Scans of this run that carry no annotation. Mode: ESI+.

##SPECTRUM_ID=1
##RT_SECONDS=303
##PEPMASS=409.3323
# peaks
mz:57.0714 int:2
mz:113.1278 int:2
mz:114.1463 int:2
mz:122.0305 int:1
mz:149.0232 int:86
mz:150.0249 int:30
mz:150.0487 int:5
mz:167.0338 int:10
mz:168.0366 int:4
mz:262.1502 int:10
mz:280.1659 int:16
mz:392.2890 int:100
$$$$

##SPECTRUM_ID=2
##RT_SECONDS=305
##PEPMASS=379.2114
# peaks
mz:149.0278 int:14
mz:196.9468 int:21
mz:198.9593 int:42
mz:214.9502 int:100
mz:232.9698 int:23
mz:256.9647 int:63
mz:258.9556 int:81
mz:274.9785 int:31
mz:275.0081 int:6
mz:319.0155 int:27
mz:319.1831 int:7
mz:379.2081 int:7
$$$$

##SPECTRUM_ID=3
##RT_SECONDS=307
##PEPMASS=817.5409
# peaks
mz:179.1054 int:6
mz:184.0741 int:6
mz:219.1734 int:19
mz:364.1897 int:7
mz:470.2318 int:8
mz:503.2858 int:6
mz:526.2899 int:10
mz:576.2674 int:5
mz:582.3535 int:5
mz:632.3433 int:6
mz:688.3741 int:8
mz:688.3992 int:24
mz:697.5176 int:5
mz:713.4894 int:7
mz:744.4584 int:14
mz:757.5374 int:6
mz:800.5211 int:15
mz:817.5515 int:100
$$$$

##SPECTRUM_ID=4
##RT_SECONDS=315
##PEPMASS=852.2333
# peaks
mz:184.0732 int:7
mz:223.0745 int:6
mz:281.0543 int:25
mz:341.0152 int:10
mz:355.0714 int:36
mz:357.0748 int:9
mz:371.1010 int:38
mz:429.0925 int:20
mz:445.1194 int:30
mz:447.0981 int:8
mz:503.1220 int:6
mz:519.1456 int:5
mz:575.5070 int:35
mz:816.5897 int:5
mz:817.1746 int:5
mz:833.5885 int:23
mz:834.5598 int:3
mz:852.2280 int:100
$$$$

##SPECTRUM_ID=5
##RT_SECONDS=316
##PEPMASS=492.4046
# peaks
mz:60.0870 int:2
mz:85.1013 int:2
mz:88.1169 int:3
mz:100.1165 int:3
mz:102.1282 int:100
mz:147.1172 int:1
mz:251.0447 int:5
mz:269.1543 int:3
mz:307.1117 int:17
mz:363.1728 int:40
mz:419.2254 int:9
mz:447.2455 int:2
mz:475.2983 int:53
mz:492.3993 int:19
$$$$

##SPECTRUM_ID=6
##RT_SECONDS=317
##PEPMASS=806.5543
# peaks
mz:184.0744 int:21
mz:222.0884 int:2
mz:354.1306 int:5
mz:399.2487 int:2
mz:414.2635 int:3
mz:415.2148 int:2
mz:416.2152 int:6
mz:537.3480 int:7
mz:550.3550 int:5
mz:606.4017 int:4
mz:606.4380 int:2
mz:621.4409 int:6
mz:649.4277 int:5
mz:650.4161 int:3
mz:653.4441 int:2
mz:661.4650 int:10
mz:724.5249 int:8
mz:806.5508 int:100
$$$$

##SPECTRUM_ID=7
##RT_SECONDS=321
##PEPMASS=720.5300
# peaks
mz:86.0985 int:1
mz:184.0728 int:3
mz:205.0894 int:3
mz:262.2576 int:1
mz:277.2148 int:1
mz:280.2567 int:1
mz:295.2252 int:2
mz:313.1445 int:11
mz:313.1671 int:1
mz:330.1660 int:2
mz:391.2831 int:10
mz:461.7889 int:1
mz:500.4853 int:5
mz:518.4994 int:7
mz:680.4515 int:1
mz:690.9958 int:7
mz:691.0195 int:1
mz:720.5287 int:100
$$$$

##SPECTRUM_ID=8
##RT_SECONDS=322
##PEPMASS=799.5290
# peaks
mz:149.0242 int:10
mz:150.0254 int:5
mz:167.0292 int:2
mz:184.0681 int:2
mz:219.1726 int:4
mz:279.1544 int:3
mz:391.2829 int:22
mz:392.2860 int:16
mz:475.0037 int:2
mz:475.9969 int:3
mz:537.9737 int:3
mz:537.9999 int:3
mz:538.0343 int:3
mz:626.0809 int:3
mz:626.1076 int:4
mz:650.4450 int:3
mz:680.4305 int:2
mz:799.5259 int:100
$$$$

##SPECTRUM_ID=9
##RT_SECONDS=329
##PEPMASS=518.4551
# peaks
mz:88.1129 int:50
mz:167.0693 int:4
mz:203.1025 int:1
mz:231.1460 int:1
mz:305.2085 int:1
mz:431.3478 int:15
mz:516.8079 int:2
mz:518.4588 int:100
$$$$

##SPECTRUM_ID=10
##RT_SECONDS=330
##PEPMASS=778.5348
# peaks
mz:184.0735 int:26
mz:281.0513 int:27
mz:341.0191 int:23
mz:355.0697 int:57
mz:356.0701 int:34
mz:357.0681 int:55
mz:371.1022 int:57
mz:372.1013 int:32
mz:373.1002 int:52
mz:429.0908 int:24
mz:430.0922 int:22
mz:431.0902 int:39
mz:445.1227 int:23
mz:446.1206 int:18
mz:447.1168 int:32
mz:505.1060 int:31
mz:743.1967 int:52
mz:778.5397 int:100
$$$$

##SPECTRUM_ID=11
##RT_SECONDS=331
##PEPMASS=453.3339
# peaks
mz:187.0406 int:12
mz:435.3747 int:13
mz:435.3951 int:13
mz:453.3334 int:100
$$$$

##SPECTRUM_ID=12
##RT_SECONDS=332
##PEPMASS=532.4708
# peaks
mz:102.1274 int:16
mz:115.0207 int:4
mz:435.3768 int:13
mz:515.3903 int:23
mz:515.4127 int:35
mz:532.4688 int:100
$$$$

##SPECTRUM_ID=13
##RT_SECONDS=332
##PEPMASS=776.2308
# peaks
mz:223.0638 int:17
mz:266.9993 int:12
mz:281.0520 int:38
mz:285.0106 int:4
mz:297.0833 int:18
mz:299.0622 int:9
mz:341.0186 int:33
mz:355.0706 int:83
mz:359.0288 int:8
mz:371.1022 int:100
mz:389.1129 int:7
mz:415.0374 int:9
mz:429.0895 int:56
mz:445.1211 int:58
mz:503.1088 int:39
mz:519.1398 int:15
mz:741.1960 int:36
mz:776.2322 int:86
$$$$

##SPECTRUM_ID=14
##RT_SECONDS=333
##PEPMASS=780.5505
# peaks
mz:283.0485 int:35
mz:343.0170 int:34
mz:355.0701 int:43
mz:356.0720 int:43
mz:357.0688 int:98
mz:358.0701 int:43
mz:359.0674 int:36
mz:371.1026 int:39
mz:372.1024 int:40
mz:373.0996 int:100
mz:374.0997 int:43
mz:375.0969 int:39
mz:431.0878 int:51
mz:433.0857 int:32
mz:447.1179 int:54
mz:449.1180 int:34
mz:745.1933 int:85
mz:780.5468 int:55
$$$$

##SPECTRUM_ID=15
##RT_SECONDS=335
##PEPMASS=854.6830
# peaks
mz:149.0221 int:21
mz:167.0316 int:6
mz:167.0439 int:5
mz:184.0714 int:6
mz:279.1653 int:6
mz:391.2839 int:100
mz:408.3081 int:8
mz:429.3758 int:56
mz:447.3718 int:8
mz:450.2271 int:4
mz:794.4991 int:41
mz:810.4783 int:19
mz:810.5195 int:22
mz:836.6078 int:16
mz:854.6705 int:11
$$$$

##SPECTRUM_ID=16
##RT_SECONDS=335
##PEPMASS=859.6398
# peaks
mz:83.0885 int:3
mz:100.1124 int:18
mz:101.1144 int:3
mz:135.0583 int:1
mz:184.0742 int:1
mz:301.1437 int:4
mz:353.0417 int:1
mz:354.0360 int:2
mz:355.0379 int:2
mz:413.2672 int:100
mz:469.3268 int:2
mz:469.3626 int:14
mz:799.1666 int:4
mz:799.5081 int:2
mz:859.6403 int:46
$$$$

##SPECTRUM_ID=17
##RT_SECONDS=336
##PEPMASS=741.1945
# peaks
mz:147.0656 int:12
mz:207.0313 int:7
mz:221.0862 int:16
mz:281.0480 int:91
mz:341.0153 int:65
mz:355.0665 int:16
mz:359.0237 int:34
mz:415.0309 int:7
mz:415.0444 int:15
mz:429.0816 int:10
mz:429.0992 int:30
mz:429.1197 int:10
mz:503.1162 int:100
$$$$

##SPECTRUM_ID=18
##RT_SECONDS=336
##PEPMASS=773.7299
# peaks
mz:184.0677 int:87
mz:383.3268 int:100
mz:383.3572 int:50
mz:526.3140 int:29
$$$$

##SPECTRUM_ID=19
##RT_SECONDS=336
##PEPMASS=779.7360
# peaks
mz:281.0514 int:49
mz:282.0523 int:37
mz:283.0492 int:38
mz:355.0710 int:74
mz:356.0706 int:100
mz:357.0687 int:99
mz:358.0681 int:69
mz:371.1026 int:63
mz:372.1017 int:87
mz:373.1010 int:88
mz:374.0990 int:62
mz:431.0875 int:48
mz:432.0901 int:49
mz:446.1217 int:41
mz:447.1191 int:46
mz:448.1206 int:51
mz:506.1072 int:46
mz:744.1947 int:86
$$$$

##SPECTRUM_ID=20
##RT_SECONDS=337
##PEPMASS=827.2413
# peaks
mz:69.0462 int:17
mz:184.0714 int:20
mz:644.4680 int:2
mz:808.5903 int:42
mz:809.5809 int:7
mz:809.6240 int:7
mz:824.5403 int:4
mz:827.2391 int:100
$$$$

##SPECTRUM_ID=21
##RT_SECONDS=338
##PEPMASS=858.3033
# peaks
mz:100.1126 int:10
mz:197.0829 int:3
mz:209.0853 int:2
mz:353.0381 int:3
mz:354.0399 int:2
mz:462.9910 int:2
mz:534.9752 int:23
mz:596.9737 int:2
mz:596.9983 int:6
mz:673.0558 int:2
mz:685.0526 int:23
mz:734.1561 int:2
mz:751.1035 int:3
mz:753.5111 int:3
mz:798.1382 int:13
mz:798.1742 int:5
mz:828.1674 int:4
mz:858.3080 int:100
$$$$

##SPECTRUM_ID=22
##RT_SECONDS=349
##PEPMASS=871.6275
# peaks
mz:88.1143 int:4
mz:184.0694 int:35
mz:184.0818 int:5
mz:542.4901 int:15
mz:703.5576 int:10
mz:703.5820 int:48
mz:725.5584 int:100
mz:727.5658 int:15
mz:756.5506 int:83
mz:765.5459 int:31
mz:784.5548 int:16
mz:811.4777 int:48
mz:811.5516 int:11
mz:871.6293 int:50
$$$$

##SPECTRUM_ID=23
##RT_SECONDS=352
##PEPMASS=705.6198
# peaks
mz:86.0980 int:1
mz:125.0002 int:2
mz:184.0736 int:100
mz:185.0768 int:32
mz:186.0782 int:14
mz:687.5670 int:5
mz:703.3160 int:2
$$$$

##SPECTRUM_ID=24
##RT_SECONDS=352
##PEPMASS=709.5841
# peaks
mz:184.0737 int:3
mz:185.0768 int:1
mz:186.0753 int:1
mz:280.2678 int:1
mz:496.5170 int:1
mz:502.5057 int:3
mz:520.5016 int:1
mz:525.5067 int:1
mz:526.5158 int:19
mz:527.1127 int:1
mz:650.5138 int:33
mz:709.5817 int:100
$$$$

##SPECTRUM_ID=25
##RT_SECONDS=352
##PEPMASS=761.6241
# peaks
mz:184.0737 int:25
mz:502.4933 int:2
mz:701.3121 int:1
mz:703.1077 int:1
mz:703.5731 int:100
mz:704.1971 int:1
mz:761.6244 int:14
$$$$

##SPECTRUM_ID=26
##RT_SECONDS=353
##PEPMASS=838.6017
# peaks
mz:184.0730 int:15
mz:355.0735 int:1
mz:502.3314 int:1
mz:581.1002 int:1
mz:639.0962 int:1
mz:778.5054 int:4
mz:780.5521 int:100
mz:782.5557 int:2
mz:782.5912 int:1
mz:803.1731 int:2
mz:838.6069 int:22
$$$$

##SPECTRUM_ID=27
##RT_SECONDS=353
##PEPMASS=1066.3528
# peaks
mz:184.0730 int:8
mz:184.9988 int:1
mz:542.4867 int:4
mz:666.4670 int:2
mz:666.4896 int:7
mz:667.4656 int:2
mz:703.5703 int:55
mz:704.5787 int:30
mz:725.5607 int:37
mz:725.6115 int:2
mz:725.6267 int:2
mz:726.5380 int:6
mz:726.5648 int:22
mz:790.4412 int:2
mz:806.5989 int:2
mz:823.1388 int:1
mz:1045.3743 int:1
mz:1066.3463 int:100
$$$$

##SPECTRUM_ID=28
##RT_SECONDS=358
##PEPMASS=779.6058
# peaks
mz:146.9831 int:9
mz:184.0746 int:32
mz:341.0228 int:7
mz:355.0689 int:8
mz:357.0714 int:18
mz:372.1071 int:13
mz:373.0959 int:8
mz:374.0921 int:10
mz:573.4828 int:7
mz:574.4902 int:15
mz:595.4684 int:16
mz:596.4672 int:100
mz:719.4623 int:11
mz:720.4606 int:59
mz:720.4851 int:18
mz:744.1786 int:13
mz:757.5518 int:12
mz:758.5638 int:9
$$$$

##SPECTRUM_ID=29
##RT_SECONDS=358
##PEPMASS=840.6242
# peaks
mz:184.0735 int:11
mz:780.4755 int:1
mz:782.5670 int:100
mz:840.6171 int:19
$$$$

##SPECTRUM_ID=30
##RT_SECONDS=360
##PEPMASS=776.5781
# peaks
mz:184.0731 int:16
mz:223.0635 int:1
mz:266.9977 int:1
mz:281.0517 int:2
mz:297.0829 int:2
mz:299.0582 int:1
mz:341.0189 int:2
mz:355.0699 int:6
mz:359.0208 int:1
mz:371.1010 int:6
mz:415.0387 int:1
mz:429.0882 int:3
mz:445.1219 int:3
mz:503.1105 int:2
mz:519.1438 int:1
mz:741.2007 int:3
mz:776.5790 int:100
$$$$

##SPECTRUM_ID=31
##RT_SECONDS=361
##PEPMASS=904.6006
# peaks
mz:341.3060 int:6
mz:566.2753 int:1
mz:627.5333 int:100
mz:802.2506 int:1
mz:806.5507 int:1
mz:842.5106 int:1
mz:844.5270 int:4
mz:845.4332 int:2
mz:887.5566 int:14
$$$$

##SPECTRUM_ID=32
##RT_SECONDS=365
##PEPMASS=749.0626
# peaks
mz:184.0774 int:22
mz:528.5210 int:5
mz:529.5094 int:7
mz:664.4311 int:4
mz:708.4762 int:4
mz:719.5269 int:9
mz:732.5712 int:2
mz:749.0623 int:100
$$$$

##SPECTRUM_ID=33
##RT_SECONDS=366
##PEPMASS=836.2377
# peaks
mz:184.0725 int:71
mz:281.0524 int:26
mz:341.0139 int:26
mz:355.0685 int:53
mz:371.0919 int:15
mz:371.1135 int:10
mz:429.0881 int:38
mz:445.1142 int:12
mz:478.3183 int:9
mz:478.3446 int:7
mz:551.3842 int:8
mz:690.4993 int:8
mz:801.2035 int:14
mz:806.5547 int:33
mz:806.5821 int:38
mz:806.6075 int:14
mz:828.5545 int:9
mz:836.2398 int:100
$$$$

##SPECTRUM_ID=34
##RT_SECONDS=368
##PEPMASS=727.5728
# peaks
mz:59.0657 int:1
mz:146.9889 int:1
mz:337.2725 int:1
mz:522.5187 int:1
mz:544.4684 int:1
mz:544.5041 int:16
mz:668.5001 int:34
mz:727.5663 int:100
$$$$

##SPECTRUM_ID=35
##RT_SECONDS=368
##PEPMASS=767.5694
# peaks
mz:184.0737 int:20
mz:185.0745 int:5
mz:705.5651 int:4
mz:705.6194 int:6
mz:706.6095 int:2
mz:727.5810 int:10
mz:767.5745 int:100
$$$$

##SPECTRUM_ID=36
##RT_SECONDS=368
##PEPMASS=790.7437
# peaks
mz:124.9998 int:2
mz:184.0732 int:35
mz:203.1828 int:2
mz:369.3528 int:80
mz:386.3856 int:4
mz:404.3899 int:29
mz:478.3325 int:3
mz:649.5063 int:6
mz:649.5321 int:4
mz:697.3045 int:2
mz:731.4934 int:2
mz:732.5545 int:100
mz:756.5576 int:2
mz:790.7442 int:10
$$$$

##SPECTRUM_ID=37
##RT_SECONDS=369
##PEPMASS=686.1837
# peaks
mz:73.0474 int:2
mz:207.0351 int:6
mz:223.0631 int:21
mz:265.0190 int:2
mz:266.9981 int:9
mz:268.9778 int:3
mz:281.0534 int:36
mz:285.0109 int:4
mz:297.0840 int:12
mz:299.0622 int:5
mz:341.0161 int:7
mz:355.0706 int:100
mz:371.1038 int:67
mz:373.0827 int:8
mz:429.0886 int:16
mz:447.0966 int:5
mz:669.1487 int:8
mz:686.1845 int:80
$$$$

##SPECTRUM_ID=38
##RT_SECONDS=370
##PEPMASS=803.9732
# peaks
mz:124.9992 int:1
mz:184.0733 int:61
mz:185.0758 int:4
mz:413.2644 int:6
mz:603.5291 int:6
mz:621.5061 int:2
mz:745.4780 int:2
mz:758.5626 int:3
mz:781.0510 int:3
mz:782.5682 int:100
mz:783.5703 int:91
mz:784.5749 int:10
mz:786.5627 int:2
$$$$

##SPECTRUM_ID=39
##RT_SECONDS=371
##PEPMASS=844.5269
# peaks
mz:231.1360 int:3
mz:459.2404 int:5
mz:622.4775 int:3
mz:645.4752 int:10
mz:783.5576 int:3
mz:785.4332 int:5
mz:785.4669 int:11
mz:785.5579 int:14
mz:786.5860 int:19
mz:844.5142 int:100
$$$$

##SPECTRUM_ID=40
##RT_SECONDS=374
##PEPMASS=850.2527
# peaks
mz:221.0844 int:4
mz:223.0638 int:10
mz:266.9990 int:10
mz:281.0514 int:22
mz:297.0826 int:10
mz:299.0618 int:6
mz:341.0183 int:26
mz:355.0703 int:100
mz:359.0282 int:6
mz:371.1015 int:77
mz:415.0366 int:5
mz:429.0886 int:43
mz:445.1201 int:47
mz:503.1071 int:15
mz:519.1386 int:9
mz:577.1258 int:7
mz:815.2124 int:35
mz:850.2480 int:98
$$$$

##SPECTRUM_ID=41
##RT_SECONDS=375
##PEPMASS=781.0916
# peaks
mz:125.0011 int:2
mz:146.9825 int:5
mz:184.0731 int:68
mz:185.0782 int:17
mz:186.0798 int:4
mz:465.2413 int:2
mz:575.5061 int:14
mz:597.4848 int:53
mz:721.4742 int:43
mz:758.5679 int:39
mz:759.5725 int:89
mz:760.5728 int:100
mz:760.6479 int:2
mz:761.5771 int:56
mz:762.5575 int:7
mz:762.5916 int:8
mz:781.0873 int:4
$$$$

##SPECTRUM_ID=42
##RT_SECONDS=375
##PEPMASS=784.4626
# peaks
mz:125.0012 int:3
mz:184.0736 int:100
mz:185.0765 int:29
mz:186.0779 int:11
mz:782.0507 int:3
$$$$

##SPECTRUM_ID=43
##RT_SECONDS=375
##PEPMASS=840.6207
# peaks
mz:184.0738 int:14
mz:478.3257 int:1
mz:502.3321 int:4
mz:782.5726 int:100
mz:840.6158 int:16
$$$$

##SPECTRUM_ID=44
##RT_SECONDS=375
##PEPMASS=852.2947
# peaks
mz:223.0639 int:13
mz:281.0507 int:25
mz:341.0180 int:24
mz:343.0142 int:18
mz:355.0702 int:100
mz:356.0710 int:52
mz:357.0680 int:79
mz:371.1014 int:75
mz:372.1017 int:38
mz:373.0995 int:61
mz:429.0888 int:29
mz:430.0887 int:21
mz:431.0866 int:38
mz:445.1201 int:33
mz:446.1203 int:24
mz:447.1179 int:47
mz:505.1073 int:15
mz:817.2110 int:77
$$$$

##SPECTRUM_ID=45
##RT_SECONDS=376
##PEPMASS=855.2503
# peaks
mz:343.0140 int:3
mz:355.0675 int:5
mz:356.0703 int:5
mz:357.0692 int:11
mz:358.0696 int:9
mz:359.0667 int:4
mz:371.0998 int:4
mz:372.1028 int:5
mz:373.0997 int:7
mz:374.1003 int:7
mz:375.0977 int:4
mz:431.0851 int:4
mz:432.0870 int:5
mz:447.1170 int:4
mz:448.1217 int:6
mz:449.1179 int:3
mz:820.2109 int:12
mz:855.2385 int:100
$$$$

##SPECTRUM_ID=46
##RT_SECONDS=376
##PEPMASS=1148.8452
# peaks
mz:184.0721 int:6
mz:502.3322 int:2
mz:597.4836 int:2
mz:721.4787 int:4
mz:722.4830 int:3
mz:758.5678 int:100
mz:759.5720 int:17
mz:780.5499 int:45
mz:781.5500 int:21
mz:782.5701 int:4
mz:1020.7025 int:2
mz:1145.0859 int:1
mz:1148.8365 int:45
$$$$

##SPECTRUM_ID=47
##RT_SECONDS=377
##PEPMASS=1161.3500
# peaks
mz:184.0736 int:9
mz:598.4996 int:1
mz:721.4740 int:2
mz:722.4909 int:2
mz:758.5681 int:60
mz:759.5704 int:12
mz:760.5726 int:4
mz:780.5499 int:15
mz:780.5865 int:2
mz:781.5527 int:16
mz:782.5679 int:100
mz:783.5461 int:2
mz:783.5735 int:6
mz:784.5826 int:3
mz:804.5507 int:9
mz:805.5534 int:7
mz:806.5665 int:6
mz:1161.3456 int:48
$$$$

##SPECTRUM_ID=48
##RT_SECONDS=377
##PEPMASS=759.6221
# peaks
mz:86.0979 int:4
mz:125.0001 int:8
mz:184.0733 int:100
mz:184.9619 int:4
mz:185.0759 int:45
mz:496.3362 int:3
mz:497.3420 int:4
mz:503.3338 int:2
mz:576.5060 int:2
mz:757.1342 int:18
$$$$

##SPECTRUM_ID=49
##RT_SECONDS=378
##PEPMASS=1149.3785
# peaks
mz:184.0725 int:8
mz:597.4670 int:1
mz:721.4759 int:2
mz:722.4737 int:1
mz:722.5046 int:1
mz:758.5684 int:100
mz:759.5647 int:19
mz:760.5798 int:3
mz:780.5500 int:26
mz:781.5494 int:15
mz:781.5770 int:5
mz:782.5660 int:43
mz:1021.2379 int:1
$$$$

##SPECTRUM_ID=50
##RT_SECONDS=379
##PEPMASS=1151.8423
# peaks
mz:184.0757 int:15
mz:758.5656 int:93
mz:758.6190 int:4
mz:759.5737 int:100
mz:760.5778 int:76
mz:761.5846 int:32
mz:764.5820 int:3
mz:780.5483 int:13
mz:780.5802 int:6
mz:781.5577 int:7
mz:782.5734 int:5
mz:783.5797 int:13
mz:784.5662 int:10
mz:784.5933 int:21
mz:785.5930 int:40
mz:786.5919 int:13
mz:787.6056 int:6
mz:1151.8374 int:12
$$$$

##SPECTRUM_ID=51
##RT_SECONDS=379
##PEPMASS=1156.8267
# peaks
mz:184.0715 int:1
mz:478.3258 int:2
mz:502.3263 int:2
mz:649.4210 int:1
mz:758.5700 int:10
mz:759.5727 int:9
mz:760.5714 int:9
mz:761.5502 int:1
mz:762.5892 int:1
mz:777.5452 int:2
mz:778.0532 int:4
mz:780.5312 int:1
mz:780.5677 int:1
mz:796.5395 int:1
mz:1076.7202 int:1
mz:1077.7599 int:2
mz:1153.0775 int:2
mz:1156.8259 int:100
$$$$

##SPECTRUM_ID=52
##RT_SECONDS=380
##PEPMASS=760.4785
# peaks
mz:124.9998 int:3
mz:184.0733 int:100
mz:185.0757 int:26
mz:186.0773 int:10
$$$$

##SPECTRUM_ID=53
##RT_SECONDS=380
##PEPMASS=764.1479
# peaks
mz:184.0733 int:22
mz:185.0709 int:16
mz:186.0745 int:10
mz:187.0802 int:10
mz:579.5266 int:32
mz:623.5049 int:100
mz:758.6060 int:6
mz:760.5727 int:12
mz:761.5748 int:6
$$$$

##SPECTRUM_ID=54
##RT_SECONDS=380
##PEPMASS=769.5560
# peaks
mz:184.0722 int:8
mz:253.2552 int:2
mz:327.2902 int:1
mz:502.3358 int:2
mz:579.5348 int:19
mz:580.5352 int:100
mz:597.4767 int:4
mz:721.4769 int:7
mz:752.5269 int:3
mz:752.5483 int:5
mz:758.5632 int:27
mz:759.5693 int:4
mz:760.5773 int:6
mz:761.5721 int:2
mz:761.5939 int:1
mz:762.5695 int:1
$$$$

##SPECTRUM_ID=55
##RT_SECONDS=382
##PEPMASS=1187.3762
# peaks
mz:184.0744 int:17
mz:758.5534 int:13
mz:758.5861 int:16
mz:759.5669 int:13
mz:780.5479 int:27
mz:782.5417 int:13
mz:782.5705 int:28
mz:784.5852 int:81
mz:785.5662 int:10
mz:785.6082 int:18
mz:786.6064 int:9
mz:806.5652 int:70
mz:807.5805 int:18
mz:808.5882 int:100
mz:809.5823 int:12
mz:830.5674 int:13
mz:1148.8345 int:8
mz:1156.3137 int:8
$$$$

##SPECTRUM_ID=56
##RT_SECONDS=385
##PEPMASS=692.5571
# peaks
mz:184.0729 int:27
mz:692.5571 int:100
$$$$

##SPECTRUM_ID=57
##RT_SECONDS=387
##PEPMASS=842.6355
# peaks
mz:184.0728 int:13
mz:784.5816 int:100
mz:842.6343 int:19
$$$$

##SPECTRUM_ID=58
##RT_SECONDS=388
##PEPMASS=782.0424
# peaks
mz:86.0981 int:3
mz:125.0001 int:3
mz:146.9854 int:3
mz:184.0725 int:100
mz:185.0788 int:13
mz:340.2870 int:3
mz:441.2395 int:4
mz:575.5090 int:7
mz:576.4999 int:22
mz:598.4836 int:29
mz:722.4880 int:46
mz:758.5667 int:38
mz:759.5452 int:9
mz:759.5726 int:51
mz:760.5551 int:7
mz:760.5892 int:4
mz:761.5967 int:14
mz:764.5411 int:10
$$$$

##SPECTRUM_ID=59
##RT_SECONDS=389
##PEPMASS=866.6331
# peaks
mz:184.0730 int:11
mz:805.9637 int:1
mz:806.5527 int:1
mz:808.5849 int:100
mz:866.6343 int:32
$$$$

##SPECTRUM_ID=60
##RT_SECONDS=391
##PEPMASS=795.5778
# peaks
mz:184.0735 int:15
mz:185.0759 int:3
mz:579.5008 int:2
mz:579.5350 int:39
mz:601.5172 int:2
mz:606.5598 int:3
mz:612.5095 int:3
mz:623.4971 int:3
mz:736.4994 int:12
mz:747.4853 int:8
mz:747.5231 int:2
mz:778.5687 int:5
mz:784.5841 int:51
mz:785.5685 int:3
mz:785.6121 int:2
mz:786.5819 int:2
mz:786.6011 int:3
mz:795.5811 int:100
$$$$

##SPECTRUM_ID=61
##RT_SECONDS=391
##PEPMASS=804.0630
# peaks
mz:86.0944 int:1
mz:184.0741 int:5
mz:413.2539 int:7
mz:413.3075 int:3
mz:478.3340 int:6
mz:502.3185 int:3
mz:503.3303 int:3
mz:504.3382 int:6
mz:528.3406 int:21
mz:675.4622 int:10
mz:675.9318 int:4
mz:716.5429 int:2
mz:745.5828 int:2
mz:763.4491 int:3
mz:797.5780 int:4
mz:804.0590 int:100
$$$$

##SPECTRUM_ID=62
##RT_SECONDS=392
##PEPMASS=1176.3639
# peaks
mz:184.0729 int:3
mz:731.5952 int:5
mz:753.5731 int:7
mz:766.5681 int:21
mz:767.5825 int:19
mz:772.5770 int:7
mz:784.5703 int:19
mz:784.5944 int:21
mz:785.5884 int:28
mz:786.5815 int:3
mz:786.6135 int:5
mz:789.5687 int:3
mz:807.5595 int:6
mz:810.5824 int:5
mz:814.6055 int:3
mz:830.5645 int:7
mz:1123.3293 int:2
mz:1176.3658 int:100
$$$$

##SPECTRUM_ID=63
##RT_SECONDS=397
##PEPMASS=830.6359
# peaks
mz:184.0725 int:15
mz:647.4988 int:15
mz:742.5690 int:1
mz:743.5756 int:13
mz:770.4985 int:2
mz:771.4875 int:17
mz:772.5826 int:100
$$$$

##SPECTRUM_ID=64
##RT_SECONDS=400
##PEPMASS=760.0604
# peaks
mz:125.0003 int:3
mz:184.0728 int:100
mz:185.0758 int:12
mz:186.0763 int:3
mz:496.3535 int:2
mz:741.6128 int:5
mz:742.5487 int:2
mz:757.1568 int:3
mz:758.1398 int:4
$$$$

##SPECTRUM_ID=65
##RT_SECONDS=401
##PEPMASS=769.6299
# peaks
mz:184.0733 int:50
mz:185.0763 int:5
mz:628.5418 int:1
mz:760.5851 int:100
mz:761.5894 int:72
$$$$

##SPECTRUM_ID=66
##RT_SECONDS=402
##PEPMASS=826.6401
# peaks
mz:184.0720 int:12
mz:577.5116 int:2
mz:766.5926 int:28
mz:766.6181 int:10
mz:768.5902 int:100
mz:796.5598 int:2
mz:826.6437 int:18
$$$$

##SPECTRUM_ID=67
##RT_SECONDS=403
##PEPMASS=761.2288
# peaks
mz:86.0970 int:2
mz:124.9999 int:4
mz:184.0736 int:100
mz:185.0764 int:1
mz:496.3424 int:1
mz:758.1415 int:3
$$$$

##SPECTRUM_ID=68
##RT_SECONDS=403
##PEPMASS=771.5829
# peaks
mz:124.9994 int:4
mz:184.0732 int:79
mz:185.0760 int:11
mz:478.3314 int:5
mz:504.3541 int:6
mz:577.5230 int:6
mz:599.5054 int:9
mz:723.4755 int:5
mz:723.4981 int:10
mz:758.1685 int:4
mz:760.5836 int:100
mz:761.5836 int:12
mz:762.5809 int:8
mz:763.6074 int:5
mz:764.5999 int:2
$$$$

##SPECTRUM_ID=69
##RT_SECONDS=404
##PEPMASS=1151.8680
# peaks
mz:184.0745 int:10
mz:504.3413 int:5
mz:577.5482 int:2
mz:599.4911 int:1
mz:723.4644 int:1
mz:723.4868 int:3
mz:760.5880 int:100
mz:761.5870 int:100
mz:762.0810 int:2
mz:782.5677 int:45
mz:783.5668 int:26
mz:783.6160 int:1
mz:1023.7320 int:2
mz:1056.8217 int:3
mz:1151.8578 int:85
$$$$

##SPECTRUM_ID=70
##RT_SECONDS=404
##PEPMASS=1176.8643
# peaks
mz:184.0714 int:3
mz:504.3495 int:4
mz:577.5143 int:3
mz:760.5804 int:31
mz:761.5850 int:11
mz:782.5543 int:10
mz:783.5613 int:12
mz:786.5849 int:3
mz:786.6001 int:3
mz:786.6147 int:2
mz:795.6032 int:2
mz:795.6331 int:2
mz:797.0688 int:3
mz:798.6026 int:7
mz:832.5638 int:2
mz:833.5793 int:2
mz:834.6073 int:3
mz:1176.8599 int:100
$$$$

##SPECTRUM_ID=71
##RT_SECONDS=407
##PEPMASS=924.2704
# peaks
mz:221.0848 int:4
mz:223.0641 int:7
mz:266.9995 int:7
mz:281.0520 int:18
mz:297.0828 int:8
mz:299.0624 int:5
mz:341.0188 int:23
mz:355.0707 int:72
mz:359.0289 int:6
mz:371.1021 int:78
mz:415.0373 int:4
mz:429.0891 int:68
mz:445.1204 int:51
mz:503.1074 int:12
mz:519.1388 int:11
mz:651.1445 int:4
mz:889.2312 int:38
mz:924.2665 int:100
$$$$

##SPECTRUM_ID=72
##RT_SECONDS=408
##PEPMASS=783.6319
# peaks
mz:146.9815 int:1
mz:184.0735 int:39
mz:185.0744 int:1
mz:578.5085 int:2
mz:578.5361 int:1
mz:600.5052 int:4
mz:723.4813 int:1
mz:724.4622 int:1
mz:724.5032 int:6
mz:755.6121 int:1
mz:760.5869 int:1
mz:761.5905 int:2
mz:762.5829 int:2
mz:765.6271 int:1
mz:781.0570 int:2
mz:781.1043 int:3
mz:783.6301 int:100
$$$$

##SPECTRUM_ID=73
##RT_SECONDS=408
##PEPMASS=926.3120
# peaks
mz:223.0641 int:14
mz:281.0509 int:24
mz:341.0190 int:30
mz:342.0190 int:15
mz:343.0168 int:17
mz:355.0709 int:100
mz:356.0723 int:51
mz:357.0687 int:66
mz:371.1020 int:98
mz:372.1029 int:52
mz:373.1000 int:62
mz:429.0894 int:69
mz:430.0905 int:42
mz:431.0877 int:66
mz:445.1209 int:49
mz:446.1212 int:34
mz:447.1187 int:50
mz:891.2321 int:97
$$$$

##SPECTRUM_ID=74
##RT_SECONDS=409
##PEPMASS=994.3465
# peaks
mz:88.1138 int:25
mz:184.0804 int:1
mz:670.9905 int:2
mz:810.6017 int:1
mz:811.5952 int:7
mz:934.2007 int:2
mz:942.0334 int:2
mz:991.1668 int:5
mz:994.3431 int:100
$$$$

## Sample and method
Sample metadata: run type: pooled QC
Study: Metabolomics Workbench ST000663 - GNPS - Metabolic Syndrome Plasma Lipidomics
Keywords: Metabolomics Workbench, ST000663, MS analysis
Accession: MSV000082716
